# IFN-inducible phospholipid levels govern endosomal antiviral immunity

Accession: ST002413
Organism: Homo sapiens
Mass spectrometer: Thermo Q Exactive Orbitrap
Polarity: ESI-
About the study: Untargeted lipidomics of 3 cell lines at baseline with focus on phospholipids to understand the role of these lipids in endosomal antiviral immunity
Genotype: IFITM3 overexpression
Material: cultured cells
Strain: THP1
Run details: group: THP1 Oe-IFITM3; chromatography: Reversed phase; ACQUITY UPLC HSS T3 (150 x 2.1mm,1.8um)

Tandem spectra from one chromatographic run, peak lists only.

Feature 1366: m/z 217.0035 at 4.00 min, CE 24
main peaks, > 20 %: 59.013 / 174.992 / 217.003 | other peaks, ≤ 20 %: 215.010

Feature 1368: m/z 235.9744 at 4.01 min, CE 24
main peaks, > 20 %: 59.013 | other peaks, ≤ 20 %: 191.983

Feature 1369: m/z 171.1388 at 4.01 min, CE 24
main peaks, > 20 %: 127.112 / 171.139 | other peaks, ≤ 20 %: 61.987 / 89.023 / 115.920 / 144.999 / 164.153

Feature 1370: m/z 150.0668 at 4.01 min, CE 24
main peaks, > 20 %: 65.013 / 65.997 / 66.034 / 92.024 / 94.120 / 118.899 / 127.925 / 136.015

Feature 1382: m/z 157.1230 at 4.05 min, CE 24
main peaks, > 20 %: 115.920 / 157.123 | other peaks, ≤ 20 %: 54.053 / 57.974 / 59.013 / 80.049 / 94.879 / 98.938 / 100.933 / 113.096 / 113.925 / 116.927

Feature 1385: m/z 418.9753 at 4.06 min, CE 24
main peaks, > 20 %: 51.384 / 62.438 / 69.809 / 77.197 / 92.071 / 93.269 / 115.605 / 200.498 / 218.988 / 389.341

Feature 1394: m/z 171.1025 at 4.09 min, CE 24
main peaks, > 20 %: 89.023 / 127.112 / 171.103 | other peaks, ≤ 20 %: 57.033 / 71.049 / 83.024

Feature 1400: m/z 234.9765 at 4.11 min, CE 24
main peaks, > 20 %: 59.013 | other peaks, ≤ 20 %: 191.984

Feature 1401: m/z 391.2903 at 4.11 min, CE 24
main peaks, > 20 %: 59.013 | other peaks, ≤ 20 %: 78.045 / 127.856 / 173.102 / 187.794

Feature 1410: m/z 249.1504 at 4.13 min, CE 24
main peaks, > 20 %: 249.151 | other peaks, ≤ 20 %: 64.226 / 69.768 / 70.410 / 176.630 / 192.350

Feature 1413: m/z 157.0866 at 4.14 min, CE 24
main peaks, > 20 %: 59.012 / 100.932 / 113.925 / 115.920 / 157.087 | other peaks, ≤ 20 %: 57.974 / 67.896 / 96.968 / 98.938 / 99.925 / 113.096 / 114.933 / 116.928

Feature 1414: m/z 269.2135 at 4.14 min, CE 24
main peaks, > 20 %: 59.013 / 187.009 / 267.233 / 269.213 | other peaks, ≤ 20 %: 55.014 / 68.880 / 80.068 / 128.957 / 262.118 / 265.177

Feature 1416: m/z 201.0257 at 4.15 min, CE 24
main peaks, > 20 %: 59.013 / 199.170 / 201.025 | other peaks, ≤ 20 %: 116.927 / 157.035 / 199.134

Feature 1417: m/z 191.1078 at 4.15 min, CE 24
main peaks, > 20 %: 59.012 / 160.976 / 161.012 / 191.108 | other peaks, ≤ 20 %: 54.975 / 61.987 / 83.897 / 162.893

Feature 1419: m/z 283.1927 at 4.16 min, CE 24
main peaks, > 20 %: 59.012 / 71.908 / 97.015 / 154.163 / 200.954 / 201.026 / 239.202 / 264.198 / 281.249 / 283.192

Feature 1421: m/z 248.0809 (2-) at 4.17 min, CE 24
main peaks, > 20 %: 248.080 | other peaks, ≤ 20 %: 80.427 / 114.450 / 117.407 / 153.642

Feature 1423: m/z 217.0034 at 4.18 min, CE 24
main peaks, > 20 %: 59.013 / 174.992 / 217.003 | other peaks, ≤ 20 %: 61.987

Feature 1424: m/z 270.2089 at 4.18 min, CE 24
main peaks, > 20 %: 59.012 / 88.039 / 270.209 | other peaks, ≤ 20 %: 59.888 / 66.999 / 162.123

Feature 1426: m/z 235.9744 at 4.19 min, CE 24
main peaks, > 20 %: 59.013 | other peaks, ≤ 20 %: 191.984

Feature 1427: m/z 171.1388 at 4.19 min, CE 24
main peaks, > 20 %: 171.139 | other peaks, ≤ 20 %: 51.026 / 59.012 / 64.016 / 89.023 / 127.112 / 144.999 / 153.091 / 169.086

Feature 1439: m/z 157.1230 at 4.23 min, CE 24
main peaks, > 20 %: 115.920 / 157.123 | other peaks, ≤ 20 %: 57.974 / 59.012 / 70.943 / 96.968 / 99.924 / 100.932 / 109.149 / 111.081 / 113.096 / 113.925 / 116.927 / 125.996

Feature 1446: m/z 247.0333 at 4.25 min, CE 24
main peaks, > 20 %: 247.033 | other peaks, ≤ 20 %: 59.012 / 66.995 / 217.788

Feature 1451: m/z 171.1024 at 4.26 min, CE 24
main peaks, > 20 %: 127.112 / 171.102 | other peaks, ≤ 20 %: 63.939 / 89.023 / 95.048 / 154.948 / 169.123

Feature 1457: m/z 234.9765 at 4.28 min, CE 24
main peaks, > 20 %: 59.013 | other peaks, ≤ 20 %: 191.984

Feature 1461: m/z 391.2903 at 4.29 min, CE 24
main peaks, > 20 %: 59.013 | other peaks, ≤ 20 %: 53.317 / 58.992 / 60.341 / 61.305 / 364.437

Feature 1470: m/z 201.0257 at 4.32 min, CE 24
main peaks, > 20 %: 59.013 / 201.025 | other peaks, ≤ 20 %: 116.928 / 157.035 / 159.014 / 199.134 / 199.170

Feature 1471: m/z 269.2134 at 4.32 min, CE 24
main peaks, > 20 %: 59.012 / 267.233 / 269.214 | other peaks, ≤ 20 %: 62.023 / 73.998 / 141.069 / 187.010 / 256.853

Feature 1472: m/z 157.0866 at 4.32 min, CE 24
main peaks, > 20 %: 59.012 / 100.933 / 113.925 / 115.920 / 157.086 | other peaks, ≤ 20 %: 57.974 / 74.917 / 97.065 / 99.925 / 113.096 / 116.927 / 138.818 / 142.073

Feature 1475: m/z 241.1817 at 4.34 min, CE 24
main peaks, > 20 %: 59.012 / 223.028 / 239.202 / 241.182 | other peaks, ≤ 20 %: 61.987 / 91.021 / 195.907 / 224.028

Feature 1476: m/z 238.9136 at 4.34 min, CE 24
main peaks, > 20 %: 59.013 / 61.987 / 116.927 / 194.906 / 223.028 | other peaks, ≤ 20 %: 54.080 / 60.016 / 194.981 / 195.906 / 224.028 / 238.913

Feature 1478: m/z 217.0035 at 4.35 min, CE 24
main peaks, > 20 %: 59.013 / 174.992 / 217.003

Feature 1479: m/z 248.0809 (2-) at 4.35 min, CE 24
main peaks, > 20 %: 248.080 / 284.954 | other peaks, ≤ 20 %: 58.252 / 59.012 / 61.805 / 65.939 / 70.003 / 91.431 / 99.839 / 118.079 / 288.034

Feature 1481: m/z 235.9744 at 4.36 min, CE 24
main peaks, > 20 %: 59.013 | other peaks, ≤ 20 %: 191.983

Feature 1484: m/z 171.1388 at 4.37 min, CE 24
main peaks, > 20 %: 89.023 / 127.112 / 171.138 | other peaks, ≤ 20 %: 59.012 / 70.039 / 77.017 / 77.099 / 92.075 / 100.974 / 102.863 / 125.096 / 127.075 / 145.000 / 153.092 / 168.988

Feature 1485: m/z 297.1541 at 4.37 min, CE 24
main peaks, > 20 %: 297.154 | other peaks, ≤ 20 %: 76.021 / 85.057 / 183.228 / 203.779 / 212.910

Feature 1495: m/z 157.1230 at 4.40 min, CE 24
main peaks, > 20 %: 115.920 / 157.123 | other peaks, ≤ 20 %: 57.974 / 59.012 / 98.938 / 100.932 / 113.096 / 113.925 / 116.927 / 130.040

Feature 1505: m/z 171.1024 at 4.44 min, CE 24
main peaks, > 20 %: 127.112 / 171.102 | other peaks, ≤ 20 %: 59.902 / 89.023 / 91.908 / 112.941

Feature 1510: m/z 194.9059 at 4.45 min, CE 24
main peaks, > 20 %: 176.895 / 194.905

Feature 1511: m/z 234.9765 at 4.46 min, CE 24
main peaks, > 20 %: 59.013 | other peaks, ≤ 20 %: 191.983 / 207.953

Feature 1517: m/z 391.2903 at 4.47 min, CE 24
main peaks, > 20 %: 59.013 | other peaks, ≤ 20 %: 53.015 / 92.073 / 255.906 / 327.073

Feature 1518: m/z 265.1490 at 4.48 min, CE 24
main peaks, > 20 %: 265.148 | other peaks, ≤ 20 %: 58.944 / 240.174 / 261.098

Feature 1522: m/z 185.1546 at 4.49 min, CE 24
main peaks, > 20 %: 159.014 / 185.154 | other peaks, ≤ 20 %: 59.012 / 62.914 / 141.092 / 141.128 / 183.138

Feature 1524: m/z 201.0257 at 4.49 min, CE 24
main peaks, > 20 %: 59.013 / 199.171 / 201.025 | other peaks, ≤ 20 %: 99.924 / 116.927 / 157.035 / 199.133

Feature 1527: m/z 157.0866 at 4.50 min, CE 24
main peaks, > 20 %: 59.013 / 100.932 / 113.925 / 115.920 / 157.086 | other peaks, ≤ 20 %: 57.974 / 97.065 / 99.925 / 113.096 / 114.933 / 116.928 / 139.076

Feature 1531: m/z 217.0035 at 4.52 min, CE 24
main peaks, > 20 %: 59.013 / 174.992 / 217.003 | other peaks, ≤ 20 %: 215.009

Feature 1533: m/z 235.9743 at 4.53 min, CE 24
main peaks, > 20 %: 59.013 | other peaks, ≤ 20 %: 191.984

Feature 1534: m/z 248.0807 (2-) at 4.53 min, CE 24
main peaks, > 20 %: 248.080 | other peaks, ≤ 20 %: 51.568 / 52.457 / 68.806 / 97.186 / 100.155 / 140.494 / 176.671 / 198.123 / 225.926 / 357.384

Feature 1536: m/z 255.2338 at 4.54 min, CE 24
main peaks, > 20 %: 255.233 | other peaks, ≤ 20 %: 253.218

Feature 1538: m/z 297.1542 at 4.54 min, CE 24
main peaks, > 20 %: 297.154 | other peaks, ≤ 20 %: 57.012 / 150.877 / 194.061 / 295.135

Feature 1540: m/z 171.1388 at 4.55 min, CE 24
main peaks, > 20 %: 127.112 / 171.139 | other peaks, ≤ 20 %: 59.013 / 89.023 / 95.971 / 125.096 / 144.999 / 169.086

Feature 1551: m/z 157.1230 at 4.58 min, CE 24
main peaks, > 20 %: 100.932 / 115.920 / 157.123 | other peaks, ≤ 20 %: 59.012 / 98.938 / 99.925 / 113.096 / 113.925 / 114.933 / 116.927 / 130.040 / 153.806

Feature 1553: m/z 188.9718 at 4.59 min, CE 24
main peaks, > 20 %: 59.012 / 159.014 / 160.016 / 160.976 / 161.012 / 187.010 / 188.972 | other peaks, ≤ 20 %: 61.987 / 65.917 / 94.129

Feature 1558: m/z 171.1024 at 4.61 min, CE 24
main peaks, > 20 %: 127.112 / 171.102 | other peaks, ≤ 20 %: 59.013 / 89.023 / 127.076 / 169.124

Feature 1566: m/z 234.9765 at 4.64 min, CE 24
main peaks, > 20 %: 59.013 | other peaks, ≤ 20 %: 191.984

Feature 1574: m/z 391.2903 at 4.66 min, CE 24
main peaks, > 20 %: 59.013 | other peaks, ≤ 20 %: 92.075 / 238.804 / 321.294

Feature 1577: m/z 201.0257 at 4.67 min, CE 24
main peaks, > 20 %: 59.013 / 199.170 / 201.025 | other peaks, ≤ 20 %: 116.928 / 157.035 / 199.134

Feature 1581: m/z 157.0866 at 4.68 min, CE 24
main peaks, > 20 %: 59.012 / 100.933 / 115.920 / 157.086 | other peaks, ≤ 20 %: 57.974 / 89.023 / 96.968 / 97.065 / 98.938 / 99.924 / 113.096 / 113.925 / 114.933 / 116.927 / 139.075

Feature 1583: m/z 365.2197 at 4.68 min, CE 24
main peaks, > 20 %: 57.998 / 67.641 / 71.291 / 78.121 / 85.394 / 85.703 / 92.077 / 94.075 / 98.565 / 128.313 / 274.425 / 288.600

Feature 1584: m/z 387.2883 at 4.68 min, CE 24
main peaks, > 20 %: 51.526 / 69.487 / 83.470 / 84.484 / 90.614 / 92.463 / 102.055 / 155.059 / 164.447 / 214.771

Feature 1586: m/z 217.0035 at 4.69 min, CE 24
main peaks, > 20 %: 59.013 / 174.992 / 217.003 | other peaks, ≤ 20 %: 116.927 / 215.009

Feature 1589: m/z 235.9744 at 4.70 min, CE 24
main peaks, > 20 %: 59.013 | other peaks, ≤ 20 %: 191.983 / 207.952

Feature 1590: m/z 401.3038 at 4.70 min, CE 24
main peaks, > 20 %: 59.013 / 102.055 | other peaks, ≤ 20 %: 90.032 / 104.130 / 115.919 / 150.188 / 269.035

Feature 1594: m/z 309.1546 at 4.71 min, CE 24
main peaks, > 20 %: 309.154 | other peaks, ≤ 20 %: 52.013 / 52.015 / 150.192
